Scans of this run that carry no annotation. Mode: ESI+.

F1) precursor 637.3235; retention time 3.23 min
637.3261|1.00
344.1729|0.99
343.1650|0.54
469.2552|0.15
345.1739|0.15
285.1598|0.08
512.2473|0.06
470.2634|0.06
513.2490|0.05
270.1345|0.04
305.1455|0.03
346.1768|0.03
286.1689|0.03
226.1434|0.03
271.1318|0.03
284.1443|0.03
123.0466|0.02
511.0774|0.02

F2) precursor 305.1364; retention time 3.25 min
305.1329|1.00
303.1092|0.18
289.1589|0.17
147.0803|0.14
180.0961|0.11
189.0981|0.11
228.0917|0.10
137.0546|0.10
269.2225|0.10
290.1307|0.09
275.1137|0.08
285.0690|0.08
136.0723|0.08
163.0318|0.08
235.2091|0.08
263.0921|0.08
272.1413|0.08
138.0921|0.08

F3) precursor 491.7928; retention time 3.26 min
133.0861|1.00
89.0588|0.88
483.2803|0.54
177.1122|0.51
188.1054|0.45
233.0794|0.41
483.7818|0.39
166.0894|0.33
210.1170|0.32
480.8029|0.29
254.1451|0.28
251.0788|0.20
232.1259|0.19
174.0739|0.19
490.2575|0.18
122.0640|0.18
285.1603|0.18
472.2940|0.17

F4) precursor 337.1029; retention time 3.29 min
337.1057|1.00
335.1831|0.18
303.1324|0.01
313.0476|0.01
257.1158|0.01
285.1230|0.01
215.0223|0.01
211.0962|0.01
105.0368|0.01
191.1398|0.01
117.0895|0.01
285.0590|0.01
221.8856|0.01

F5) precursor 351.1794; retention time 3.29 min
351.1788|1.00
235.0942|0.48
349.1986|0.25
293.1316|0.20
333.2023|0.18
105.0324|0.14
277.0984|0.09
293.1744|0.08
236.0988|0.08
292.1239|0.07
202.1059|0.07
187.1122|0.07
216.0290|0.06
349.1599|0.06
334.2191|0.05
294.1602|0.05
125.0967|0.05
167.0787|0.05

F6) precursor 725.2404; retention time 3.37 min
725.2422|1.00
245.1396|0.09
387.2399|0.08
151.0404|0.07
351.2040|0.07
723.3438|0.07
337.1154|0.06
309.0574|0.06
721.8748|0.06
249.1053|0.06
394.1790|0.05
595.7560|0.05
353.1914|0.05
114.0935|0.05
263.1375|0.05
383.1464|0.05
407.2056|0.05
307.2011|0.05

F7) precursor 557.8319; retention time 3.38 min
549.3173|1.00
133.0872|0.97
557.8279|0.82
89.0598|0.71
549.8237|0.66
188.1047|0.51
177.1138|0.44
277.0964|0.38
254.1412|0.33
546.8421|0.32
178.1160|0.30
259.0881|0.25
221.1369|0.24
210.1138|0.24
166.0919|0.23
555.2087|0.23
555.3492|0.23
207.0613|0.21

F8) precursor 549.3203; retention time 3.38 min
337.1061|1.00
89.0595|0.54
133.0863|0.32
338.1070|0.25
177.1125|0.18
188.1033|0.16
233.0792|0.16
166.0910|0.13
124.0801|0.10
232.1294|0.09
210.1135|0.07
549.3267|0.06
117.0895|0.06
265.1678|0.05
102.0673|0.04
221.1396|0.04
254.1431|0.04
547.3483|0.04

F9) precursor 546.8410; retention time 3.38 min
337.1046|1.00
133.0864|0.42
89.0600|0.26
177.1132|0.20
338.1065|0.17
233.0752|0.12
221.1375|0.11
188.1074|0.09
243.1514|0.09
265.1615|0.07
166.0888|0.06
144.0744|0.05
87.0427|0.05
239.1499|0.05
199.1251|0.05
210.1161|0.05
254.1438|0.04
102.0674|0.04

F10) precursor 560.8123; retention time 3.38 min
560.8129|1.00
188.1016|0.17
133.0879|0.16
557.8279|0.14
276.1604|0.14
549.3168|0.14
232.1310|0.13
89.0605|0.12
549.8307|0.12
558.3380|0.11
550.3209|0.10
337.1044|0.08
558.3055|0.08
558.8370|0.07
557.2994|0.07
177.1114|0.05
277.0973|0.05
144.0783|0.04

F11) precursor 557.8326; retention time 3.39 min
89.0597|1.00
155.1018|0.54
557.8338|0.44
133.0906|0.42
549.8183|0.29
221.1369|0.28
337.1059|0.23
144.0772|0.19
342.2025|0.19
177.1114|0.19
549.3203|0.18
188.1011|0.17
546.8412|0.17
234.0711|0.16
298.1115|0.16
173.0768|0.16
538.3406|0.16
149.0969|0.16

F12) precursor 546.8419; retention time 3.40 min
337.1053|1.00
233.0794|0.17
133.0845|0.16
89.0594|0.15
338.1084|0.14
188.1038|0.13
221.1398|0.11
177.1105|0.07
243.1509|0.06
234.0828|0.05
233.1223|0.05
168.1055|0.05
339.1170|0.05
337.0649|0.04
102.0684|0.04
335.1841|0.04
124.0834|0.04
179.0003|0.03

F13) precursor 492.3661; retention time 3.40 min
474.3583|1.00
492.3716|0.32
475.3610|0.30
476.3636|0.09
128.0720|0.06
489.2365|0.04
281.2269|0.04
255.2097|0.03
156.1000|0.03
299.2342|0.02
438.4804|0.02
149.1328|0.02
456.3419|0.02

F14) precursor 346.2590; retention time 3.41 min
346.2606|1.00
173.1145|0.11
160.1323|0.09
142.1236|0.08
155.1041|0.08
211.1319|0.06
232.1516|0.05
196.1338|0.05
164.0803|0.05
163.0773|0.04
328.2495|0.04
95.0863|0.04
214.1383|0.04
189.1126|0.03
105.0297|0.03
93.0704|0.03
291.2018|0.03
311.1841|0.03

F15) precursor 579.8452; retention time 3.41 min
89.0588|1.00
133.0844|0.96
579.8508|0.88
571.3370|0.61
177.1142|0.38
571.8303|0.32
276.1553|0.29
337.1046|0.24
568.8522|0.22
577.8740|0.21
267.1540|0.19
166.0908|0.19
298.1699|0.18
569.3631|0.18
188.1064|0.18
572.3349|0.17
569.8622|0.15
268.0804|0.15

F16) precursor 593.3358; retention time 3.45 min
593.3342|1.00
345.1813|0.25
468.2509|0.20
470.2645|0.12
591.3151|0.10
89.0593|0.09
166.0879|0.08
133.0863|0.08
344.1738|0.08
469.2517|0.08
177.1134|0.07
285.1600|0.06
343.1641|0.05
346.1809|0.04
307.1700|0.03
188.1005|0.03
232.1301|0.03
276.1569|0.02

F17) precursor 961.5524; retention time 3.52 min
481.2816|1.00
482.2841|0.28
315.2280|0.19
375.2514|0.17
445.2593|0.14
961.5467|0.13
369.2054|0.11
357.2375|0.09
403.2540|0.09
427.2477|0.09
309.1824|0.08
387.2166|0.08
339.2306|0.07
617.3298|0.07
243.1371|0.07
345.2026|0.07
405.2263|0.07
483.2796|0.07

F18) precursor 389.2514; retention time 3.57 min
389.2510|1.00
181.1193|0.02
353.2322|0.02
195.1009|0.02
291.2227|0.02
373.1826|0.02
217.1519|0.02
256.1086|0.02
387.2201|0.02
177.0483|0.02
281.1156|0.02
219.0948|0.02
315.1432|0.02
333.2066|0.02
249.0898|0.02
273.0498|0.02
339.1224|0.02
101.0615|0.02

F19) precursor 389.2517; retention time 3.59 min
389.2494|1.00
387.2316|0.04
127.0763|0.03
167.1085|0.03
337.1083|0.03
333.1685|0.03
176.0503|0.02
265.1145|0.02
281.1297|0.02
387.1801|0.02
339.1160|0.02
350.1584|0.02
240.1066|0.02
387.1548|0.02
123.0372|0.02
333.2470|0.02
380.7174|0.02
277.0819|0.02

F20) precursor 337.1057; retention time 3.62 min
337.1046|1.00
335.1813|0.20
335.1301|0.01
133.1006|0.01
335.2262|0.01
326.1674|0.01
334.2997|0.01
250.1477|0.01
264.0962|0.01
303.1321|0.01
151.0575|0.01
221.1046|0.01
333.8694|0.01
109.0655|0.01
217.0468|0.01
289.0900|0.01
149.0889|0.01
241.1190|0.01

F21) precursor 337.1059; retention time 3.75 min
337.1044|1.00
335.1843|0.20
335.2196|0.04
167.0735|0.02
121.1022|0.01
155.1052|0.01
215.0250|0.01
335.2707|0.01
323.1010|0.01
95.0848|0.01
301.1495|0.01
291.1278|0.01
188.1085|0.01
255.1107|0.01
283.0324|0.01
85.0631|0.01
226.1457|0.01
327.2083|0.01

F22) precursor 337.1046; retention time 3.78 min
337.1050|1.00
335.1803|0.11
335.2180|0.06
277.1830|0.01
215.0236|0.01
143.0700|0.01
133.0792|0.01
233.1368|0.01
293.1451|0.01
97.0028|0.01
239.1051|0.01
322.1566|0.01
109.0937|0.01
150.1181|0.01
236.1749|0.01
244.0612|0.01
291.0905|0.01
328.6621|0.01

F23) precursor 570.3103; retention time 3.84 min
570.3052|1.00
412.3239|0.30
337.1065|0.29
510.2897|0.25
413.3177|0.24
549.3247|0.18
165.0579|0.18
371.1455|0.18
454.3326|0.17
351.1363|0.17
555.3248|0.17
255.2126|0.17
490.3560|0.16
166.1230|0.14
568.3517|0.13
394.3052|0.13
528.3271|0.13
124.0838|0.12

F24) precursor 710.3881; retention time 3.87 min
710.3895|1.00
460.2209|0.19
585.3074|0.18
293.1240|0.17
707.3582|0.10
328.1993|0.09
546.3484|0.09
708.3641|0.09
586.3096|0.08
149.0594|0.08
295.1525|0.08
131.0844|0.08
461.2345|0.08
398.1873|0.07
591.0632|0.07
392.2048|0.07
707.4340|0.07
452.3180|0.06

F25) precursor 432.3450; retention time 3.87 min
414.3404|1.00
432.3459|0.69
415.3439|0.20
163.0786|0.13
191.1069|0.12
273.2206|0.10
311.0572|0.10
397.2281|0.10
147.1217|0.09
415.2336|0.09
339.9024|0.09
107.0541|0.08
215.0218|0.08
167.0701|0.08
225.1022|0.08
137.1275|0.07
179.0036|0.07
161.1431|0.07

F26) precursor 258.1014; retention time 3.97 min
258.1021|1.00
215.0226|0.44
197.0126|0.30
197.0829|0.25
163.0757|0.17
206.0879|0.16
105.0336|0.14
179.0021|0.14
164.0783|0.11
160.9919|0.08
117.0908|0.06
209.0705|0.06
145.0685|0.04
240.1272|0.04
191.0617|0.03
239.1290|0.03
233.0356|0.03
118.0937|0.03

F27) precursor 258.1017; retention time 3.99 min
258.1009|1.00
215.0214|0.45
197.0834|0.28
197.0114|0.25
105.0333|0.22
163.0753|0.18
206.0873|0.16
179.0009|0.16
164.0789|0.11
160.9913|0.10
106.0373|0.05
216.0282|0.05
117.0894|0.04
145.0694|0.04
240.1304|0.04
209.0644|0.04
191.0578|0.03
118.0953|0.03

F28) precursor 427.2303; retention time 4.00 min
427.2332|1.00
425.2441|0.11
261.1095|0.08
425.2187|0.07
111.0758|0.07
215.0193|0.07
135.1139|0.07
183.1009|0.07
408.7648|0.07
140.0715|0.07
133.0995|0.06
267.0705|0.06
412.3145|0.06
213.1499|0.06
143.1047|0.05
309.1012|0.05
211.0933|0.05
306.1372|0.05

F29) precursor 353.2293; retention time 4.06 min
353.2303|1.00
351.2142|0.14
175.1110|0.10
286.1520|0.04
333.2031|0.04
335.2078|0.04
101.0620|0.03
221.1136|0.03
83.0443|0.03
162.0691|0.03
212.1657|0.03
279.0591|0.03
254.0901|0.03
150.1269|0.03
207.0888|0.03
268.1151|0.03
273.8702|0.03
276.0959|0.03

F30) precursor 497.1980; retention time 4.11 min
497.1982|1.00
261.1089|0.98
259.0935|0.20
437.1766|0.13
117.0681|0.11
262.1151|0.09
377.1595|0.09
175.1120|0.08
133.1004|0.07
260.0907|0.06
438.1724|0.05
495.2326|0.05
121.0638|0.05
317.1341|0.05
257.1087|0.04
378.1619|0.04
287.1119|0.03
337.1481|0.03

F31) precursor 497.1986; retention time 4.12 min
261.1107|1.00
497.2000|0.82
259.0942|0.78
260.0975|0.16
437.1761|0.11
175.1110|0.10
262.1067|0.08
317.1389|0.07
377.1572|0.07
190.1317|0.06
438.1811|0.05
117.0712|0.05
149.0600|0.04
257.1124|0.04
99.0456|0.03
133.0671|0.03
494.3153|0.03
495.2292|0.03

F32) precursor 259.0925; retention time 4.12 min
259.0935|1.00
215.0178|0.01
225.9184|0.01
197.0883|0.01
243.1367|0.01
126.0582|0.01
130.1181|0.01
139.0800|0.01
121.1078|0.01
186.0880|0.01
224.1736|0.01
198.1077|0.01
237.0822|0.01
167.0718|0.01
189.7907|0.01
245.0401|0.01
105.0322|0.01
83.0860|0.01

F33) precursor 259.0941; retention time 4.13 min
259.0941|1.00
258.1608|0.01
258.0553|0.01

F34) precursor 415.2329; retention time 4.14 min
415.2353|1.00
125.0975|0.37
97.1012|0.21
227.1258|0.19
189.1092|0.16
171.0993|0.12
121.0998|0.07
83.0843|0.05
143.1083|0.05
149.0605|0.05
95.0848|0.05
230.1202|0.05
149.0942|0.04
261.1211|0.04
413.3171|0.04
193.1250|0.04
135.0783|0.04
292.1209|0.04

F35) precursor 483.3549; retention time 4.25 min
117.0897|1.00
463.2565|0.20
481.2184|0.18
175.1336|0.17
243.0301|0.13
233.0858|0.13
480.3676|0.12
410.3148|0.12
249.1535|0.11
211.1358|0.11
395.1992|0.11
125.0638|0.10
421.2769|0.10
99.0794|0.10
99.0393|0.09
215.1753|0.09
480.3398|0.09
233.1693|0.09

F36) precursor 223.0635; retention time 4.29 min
223.0627|1.00
105.0316|0.36
166.0483|0.34
79.0219|0.20
113.0559|0.18
195.0655|0.16
129.0899|0.16
149.0293|0.15
153.0241|0.15
189.0426|0.15
136.0745|0.14
215.0586|0.12
219.0788|0.12
162.0957|0.10
210.0156|0.10

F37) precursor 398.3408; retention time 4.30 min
398.3444|1.00
161.1286|0.09
207.1366|0.08
354.9955|0.06
380.2366|0.06
187.0777|0.06
381.2237|0.06
181.0941|0.06
191.1087|0.06
297.2100|0.06
332.1060|0.06
339.0761|0.06
79.0531|0.05
365.7162|0.05
125.0574|0.05
125.0939|0.05
181.1368|0.05
121.1013|0.05

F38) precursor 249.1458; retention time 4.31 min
249.1452|1.00
197.0131|0.16
105.0296|0.13
231.0687|0.13
137.0963|0.10
171.0336|0.09
238.0686|0.09
113.0591|0.09
197.0792|0.09
153.0593|0.08
149.1333|0.08
196.0254|0.07
201.0407|0.07
99.0294|0.07
119.0850|0.07
216.0247|0.06
147.9487|0.05

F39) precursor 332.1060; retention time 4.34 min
332.1074|1.00
149.0590|0.57
140.0143|0.31
177.0270|0.24
150.0624|0.06
195.0385|0.03
105.0308|0.03
139.1079|0.02
151.1146|0.02
109.0689|0.02
314.1922|0.02
141.0169|0.02
167.0721|0.02
205.9538|0.02
219.9835|0.02
277.2018|0.02
295.2341|0.02
137.0597|0.02

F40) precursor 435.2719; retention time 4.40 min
435.2729|1.00
433.2568|0.17
163.0610|0.05
433.1815|0.05
417.2673|0.04
415.2463|0.04
134.1038|0.04
227.1311|0.04
148.9267|0.04
432.2626|0.04
338.2168|0.04
180.1017|0.04
252.9947|0.04
205.0975|0.03
99.0810|0.03
125.0577|0.03
290.1543|0.03
368.1744|0.03

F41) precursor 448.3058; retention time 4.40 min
133.0629|1.00
448.3012|0.94
297.1320|0.39
147.1147|0.38
446.2484|0.37
139.1129|0.36
430.2906|0.34
219.1047|0.33
355.2680|0.33
293.1868|0.32
158.1012|0.30
177.1198|0.29
139.0741|0.26
391.1987|0.25
134.0682|0.24
145.1014|0.22
363.1602|0.22
411.2234|0.22

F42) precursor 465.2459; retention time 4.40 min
465.2474|1.00
463.2846|0.32
305.1324|0.16
463.1980|0.13
430.2987|0.13
105.0673|0.12
337.2090|0.12
449.2829|0.12
247.1331|0.11
387.2409|0.11
93.0574|0.11
211.0274|0.11
262.1129|0.11
341.2295|0.11
407.2128|0.11
445.2643|0.11
452.8134|0.11
117.0954|0.10

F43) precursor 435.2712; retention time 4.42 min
435.2687|1.00
433.2554|0.15
417.2571|0.12
433.2141|0.09
416.6821|0.07
381.4159|0.06
107.0844|0.06
146.0833|0.06
274.1468|0.05
235.1201|0.05
256.8863|0.05
343.0833|0.05
182.1106|0.04
427.2407|0.04
157.0237|0.04
331.2527|0.04
402.1990|0.04
184.0732|0.04

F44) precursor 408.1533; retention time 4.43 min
408.1565|1.00
263.0811|0.79
309.0887|0.54
281.0906|0.20
406.2274|0.19
291.0906|0.13
108.0863|0.12
206.0816|0.12
205.0790|0.11
216.0728|0.10
264.1653|0.10
207.0847|0.10
296.0345|0.10
405.2343|0.10
221.0822|0.09
406.2895|0.09
245.9935|0.09
99.0410|0.09

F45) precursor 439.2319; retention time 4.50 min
439.2279|1.00
437.2939|0.13
145.1034|0.08
339.2282|0.07
305.1547|0.07
130.0852|0.07
271.1165|0.07
417.0946|0.06
436.2486|0.06
276.1953|0.06
121.1005|0.06
149.0640|0.06
204.1739|0.06
217.0128|0.06
233.1358|0.06
181.0909|0.06
123.1178|0.06
178.0982|0.06

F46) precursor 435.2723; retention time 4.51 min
435.2729|1.00
433.2530|0.23
417.2528|0.09
399.2381|0.08
377.1960|0.06
399.2129|0.06
227.1272|0.06
339.2278|0.06
197.0087|0.05
313.1536|0.05
415.2922|0.05
168.1136|0.05
246.1738|0.05
432.2877|0.05
173.0816|0.04
233.1080|0.04
433.1581|0.04
411.7221|0.04

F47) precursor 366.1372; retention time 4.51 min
366.1399|1.00
267.1135|0.21
123.0441|0.19
243.0971|0.15
181.0481|0.14
279.1266|0.13
349.1999|0.10
261.1119|0.09
149.0603|0.08
123.0796|0.08
149.0411|0.08
131.0838|0.08
276.1629|0.08
98.0588|0.07
157.1048|0.07
241.2082|0.07
307.2683|0.07
320.1360|0.07

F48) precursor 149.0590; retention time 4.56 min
149.0596|1.00
105.0335|0.19
121.0281|0.02
82.0708|0.02
128.0160|0.01
131.0353|0.01
91.0488|0.01
106.9181|0.01

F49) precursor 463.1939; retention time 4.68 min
463.1936|1.00
347.1133|0.05
461.2937|0.05
443.2653|0.05
461.2611|0.04
371.2661|0.04
445.3010|0.03
243.0865|0.03
227.1317|0.03
149.0607|0.03
287.2032|0.02
273.1678|0.02
135.1179|0.02
461.2062|0.02
277.2104|0.02
325.2543|0.02
147.1213|0.02
325.2217|0.01

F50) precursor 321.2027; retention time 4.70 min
321.2053|1.00
319.1885|0.21
303.1994|0.07
228.1083|0.06
319.1563|0.06
209.0058|0.05
121.1024|0.05
113.0967|0.04
83.0522|0.04
288.1470|0.04
305.2121|0.04
276.0910|0.04
319.2327|0.03
165.0196|0.03
245.0685|0.03
301.1909|0.03
81.0705|0.03
85.1020|0.03

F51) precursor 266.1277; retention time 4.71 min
210.0625|1.00
182.0334|0.85
191.0368|0.59
140.0026|0.58
89.0222|0.56
149.0140|0.47
163.0050|0.46
173.0761|0.46
208.9993|0.42
238.0968|0.42
154.0045|0.40
114.0080|0.40
219.0490|0.40
163.0718|0.36
248.1610|0.34
155.0458|0.32
172.9758|0.31
174.0846|0.28

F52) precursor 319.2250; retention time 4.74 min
319.2261|1.00
197.0182|0.08
317.1732|0.08
151.1961|0.08
150.0641|0.07
317.1299|0.07
109.1033|0.07
154.1207|0.07
287.1234|0.07
137.0595|0.06
228.1728|0.05
263.1108|0.05
117.0901|0.05
145.0860|0.05
233.0719|0.05
97.0618|0.05
129.0602|0.05
149.0960|0.05

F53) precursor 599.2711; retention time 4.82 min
599.2791|1.00
597.3632|0.48
596.3466|0.42
365.1399|0.28
579.3419|0.22
583.3515|0.22
597.3246|0.19
261.1149|0.18
597.2825|0.18
354.1455|0.17
595.3463|0.17
337.0994|0.16
395.1490|0.15
263.1504|0.15
245.0682|0.15
412.1640|0.15
117.8909|0.14
473.6788|0.14

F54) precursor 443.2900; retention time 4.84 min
443.2928|1.00
441.2913|0.21
173.1303|0.20
233.0761|0.18
137.0356|0.14
410.2993|0.13
254.9975|0.13
272.1504|0.13
235.0962|0.12
294.2069|0.12
327.2335|0.12
289.1087|0.11
425.3157|0.11
256.1809|0.11
237.0911|0.10
441.2321|0.10
322.1806|0.10
327.1519|0.10

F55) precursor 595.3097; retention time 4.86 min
595.3110|1.00
593.3262|0.22
435.2021|0.12
308.0954|0.10
337.1067|0.09
593.3686|0.09
209.0730|0.08
592.4044|0.07
307.0928|0.07
261.1140|0.05
373.2743|0.05
333.1698|0.05
373.2269|0.04
190.1205|0.04
408.2077|0.04
457.2356|0.04
209.1030|0.04
279.1576|0.04

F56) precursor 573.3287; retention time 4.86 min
261.1096|1.00
337.1053|0.77
555.3131|0.20
413.2126|0.18
125.0997|0.17
245.1353|0.16
365.1365|0.15
243.1258|0.13
227.1273|0.13
369.2224|0.13
233.0782|0.12
262.1178|0.12
571.3646|0.12
385.2214|0.12
366.1349|0.12
414.2185|0.12
307.0916|0.11
571.3010|0.09

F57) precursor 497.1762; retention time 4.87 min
497.1808|1.00
261.1135|0.11
277.0696|0.08
495.2713|0.07
223.1308|0.06
463.3496|0.05
151.0712|0.05
231.1846|0.05
388.0118|0.05
257.0388|0.04
152.1199|0.04
164.0749|0.04
201.1936|0.04
304.0816|0.04
285.1655|0.04
105.0409|0.04
125.1212|0.04
149.0950|0.04

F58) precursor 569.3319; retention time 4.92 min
569.3295|1.00
567.3215|0.18
125.0950|0.15
337.1055|0.15
567.3625|0.11
566.3407|0.09
143.1038|0.09
566.3651|0.09
239.1235|0.08
551.4209|0.08
465.2651|0.08
261.1154|0.08
227.1338|0.07
95.0484|0.07
369.1897|0.07
409.2196|0.07
328.2080|0.07
173.0748|0.06

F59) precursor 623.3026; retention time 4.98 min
623.3023|1.00
233.0768|0.29
621.4142|0.27
261.1118|0.11
620.3882|0.11
621.2864|0.10
209.0741|0.09
337.1049|0.09
309.2021|0.08
621.3327|0.08
437.2110|0.07
149.0967|0.07
123.0794|0.07
227.1244|0.06
279.1063|0.06
245.0792|0.06
379.1059|0.06
446.2320|0.06

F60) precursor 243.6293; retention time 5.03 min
232.1221|1.00
241.1254|0.47
223.1117|0.26
145.1044|0.25
233.1222|0.21
127.1148|0.17
226.9634|0.17
219.1398|0.14
105.0336|0.14
232.1991|0.13
187.0604|0.13
234.1132|0.13
164.0694|0.12
233.0328|0.12
207.0119|0.12
213.9749|0.12
136.9330|0.11
171.1140|0.11

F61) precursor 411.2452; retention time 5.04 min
411.2478|1.00
409.2072|0.03
193.0963|0.03
149.0640|0.03
363.2269|0.02
147.1158|0.02
195.0111|0.02
209.1276|0.02
369.1906|0.02
167.1135|0.02
244.1340|0.02
256.1801|0.02
274.9801|0.02
99.0785|0.02
393.2885|0.02
101.0713|0.02
285.0460|0.01
409.2975|0.01

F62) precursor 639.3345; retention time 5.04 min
639.3315|1.00
636.4335|0.49
637.3123|0.41
637.3567|0.37
637.3871|0.27
107.0798|0.23
415.2283|0.19
143.1114|0.19
167.1034|0.17
210.1441|0.17
607.3162|0.17
99.0806|0.16
249.1231|0.15
125.9164|0.14
337.1138|0.14
187.1060|0.13
327.2433|0.13
185.1399|0.12

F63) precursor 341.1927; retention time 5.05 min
163.0757|1.00
341.1911|0.63
105.0326|0.18
339.1083|0.16
323.2210|0.11
339.2160|0.10
123.1226|0.08
99.0815|0.07
161.8371|0.07
125.0985|0.07
265.2063|0.07
124.9837|0.07
109.1020|0.06
303.1926|0.06
305.1775|0.06
140.0752|0.06
297.1013|0.05
106.0370|0.05

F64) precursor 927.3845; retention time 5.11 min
927.3850|1.00
923.0105|0.43
924.0149|0.14
867.3687|0.11
868.3655|0.08
807.3403|0.07
687.3022|0.04
365.2079|0.04
808.3424|0.04
247.1454|0.03
247.9306|0.03
425.2314|0.03
791.0004|0.03
305.1891|0.03
169.0985|0.03
747.3114|0.02
627.2862|0.02
507.2355|0.02

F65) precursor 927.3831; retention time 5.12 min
927.3842|1.00
923.0156|0.28
867.3664|0.13
924.0140|0.09
807.3388|0.06
868.3596|0.04
365.2102|0.04
305.1892|0.03
567.2577|0.03
747.3127|0.03
627.2795|0.02
687.3021|0.02
791.0014|0.02
678.9780|0.02
169.0997|0.02
923.4324|0.02
425.2365|0.02
141.0662|0.02

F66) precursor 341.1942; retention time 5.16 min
341.1939|1.00
163.0749|0.19
285.1285|0.04
339.1118|0.03
105.0338|0.03
317.9373|0.01
164.0771|0.01
269.1360|0.01
135.1206|0.01
277.2208|0.01
339.2495|0.01
225.1479|0.01
249.1903|0.01
213.1466|0.01
339.1801|0.01
220.0646|0.01
282.2114|0.01
321.2815|0.01

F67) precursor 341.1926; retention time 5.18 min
341.1931|1.00
163.0745|0.28
339.1064|0.07
105.0323|0.06
285.1335|0.05
339.1765|0.05
209.1600|0.04
321.2787|0.04
285.1029|0.04
339.0775|0.04
121.1083|0.04
339.2481|0.03
257.0807|0.03
161.0553|0.03
225.1613|0.03
269.1205|0.03
276.2000|0.03
324.1720|0.02

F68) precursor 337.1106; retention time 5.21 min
335.2189|1.00
175.1507|0.06
321.2849|0.06
149.0626|0.04
89.0228|0.04
81.0351|0.03
165.0888|0.03
215.1938|0.03
95.0861|0.03
147.9794|0.03
261.1428|0.03
309.1205|0.03
159.1146|0.03
250.1364|0.03
262.1871|0.03
301.1545|0.03
83.0839|0.03
105.0711|0.03

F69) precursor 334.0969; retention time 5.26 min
149.0595|1.00
150.0629|0.14
334.0976|0.11
105.0331|0.08

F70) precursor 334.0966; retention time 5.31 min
149.0594|1.00
334.0965|0.19
105.0335|0.13
150.0627|0.12
215.0228|0.03
197.0120|0.03

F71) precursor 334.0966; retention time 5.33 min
149.0594|1.00
334.0964|0.27
150.0626|0.14
105.0334|0.09
197.0119|0.02

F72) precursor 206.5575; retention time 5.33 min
105.0336|1.00
197.0114|0.30
195.0518|0.13
106.0384|0.12
160.9887|0.09
179.0023|0.09
204.0569|0.07
148.0866|0.05
149.0893|0.04
95.0471|0.04
83.0643|0.04
150.9871|0.03
124.0782|0.03
177.0551|0.03
166.0970|0.03
203.9856|0.02

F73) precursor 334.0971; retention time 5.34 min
149.0594|1.00
334.0966|0.26
150.0629|0.13
105.0333|0.08
215.0228|0.03

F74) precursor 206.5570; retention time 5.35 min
105.0336|1.00
197.0107|0.48
179.0003|0.23
106.0353|0.17
195.0469|0.12
160.9876|0.11
204.0532|0.10
165.1137|0.09
203.1102|0.07
77.0399|0.07
95.0484|0.05
83.0616|0.04
178.0028|0.04
105.0596|0.04
116.9968|0.04
148.0870|0.04
149.0934|0.04
175.0128|0.04

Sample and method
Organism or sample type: Homo sapiens
MS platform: maXis
Material: feces
Title: Danone fermentation study
Keywords: fecal, fermentation, fermented foods
Repository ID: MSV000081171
